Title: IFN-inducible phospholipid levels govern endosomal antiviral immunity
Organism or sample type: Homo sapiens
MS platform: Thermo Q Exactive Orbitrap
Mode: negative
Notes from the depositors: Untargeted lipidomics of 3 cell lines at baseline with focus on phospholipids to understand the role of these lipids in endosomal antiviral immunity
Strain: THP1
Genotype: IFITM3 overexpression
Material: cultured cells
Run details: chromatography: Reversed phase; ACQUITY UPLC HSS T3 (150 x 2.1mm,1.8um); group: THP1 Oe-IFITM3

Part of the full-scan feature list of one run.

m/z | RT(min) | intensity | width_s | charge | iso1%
418.1781 | 9.12 | 2.2e4 | 5 | - | -
422.2158 | 9.12 | 2.2e4 | 7 | - | -
195.9059 | 9.12 | 2.2e4 | 15 | - | -
729.4140 | 9.12 | 2.0e4 | 7 | 1 | 55
160.9734 | 9.12 | 1.7e4 | 105 | - | -
472.2424 | 9.12 | 1.7e4 | 163 | - | -
771.4613 | 9.12 | 1.6e4 | 7 | - | -
537.3487 | 9.12 | 1.6e4 | 5 | - | -
237.8719 | 9.12 | 1.5e4 | 14 | - | -
332.2713 | 9.12 | 1.5e4 | 15 | - | -
433.1909 | 9.12 | 1.4e4 | 7 | - | -
461.0994 | 9.12 | 1.4e4 | 14 | - | -
779.5741 | 9.12 | 1.3e4 | 5 | - | -
361.2486 | 9.12 | 1.3e4 | 5 | - | -
399.2079 | 9.12 | 1.3e4 | 7 | - | -
419.1761 | 9.12 | 1.2e4 | 7 | - | -
440.1380 | 9.12 | 1.2e4 | 5 | - | -
402.1331 | 9.12 | 1.2e4 | 9 | - | -
487.2292 | 9.12 | 1.1e4 | 7 | - | -
176.8950 | 9.12 | 1.1e4 | 17 | - | -
485.1670 | 9.12 | 1.1e4 | 7 | - | -
157.9005 | 9.12 | 1.1e4 | 66 | - | -
493.3588 | 9.12 | 1.0e4 | 20 | - | -
434.1708 | 9.12 | 1.0e4 | 5 | - | -
499.1843 | 9.12 | 1.0e4 | 7 | - | -
483.1537 | 9.12 | 9.1e3 | 84 | - | -
324.1560 | 9.12 | 9.0e3 | 41 | - | -
435.1690 | 9.12 | 8.9e3 | 5 | - | -
1165.9913 | 9.12 | 8.4e3 | 14 | - | -
158.9777 | 9.12 | 8.1e3 | 33 | - | -
533.1937 | 9.12 | 8.0e3 | 40 | - | -
500.1835 | 9.12 | 8.0e3 | 10 | - | -
368.2488 | 9.12 | 6.8e3 | 8 | - | -
383.1446 | 9.12 | 6.7e3 | 10 | - | -
235.1346 | 9.12 | 6.7e3 | 11 | - | -
325.1520 | 9.12 | 6.4e3 | 17 | - | -
192.9113 | 9.12 | 6.4e3 | 16 | - | -
317.8912 | 9.12 | 6.3e3 | 11 | - | -
272.8620 | 9.12 | 6.3e3 | 21 | - | -
150.8890 | 9.12 | 6.1e3 | 16 | - | -
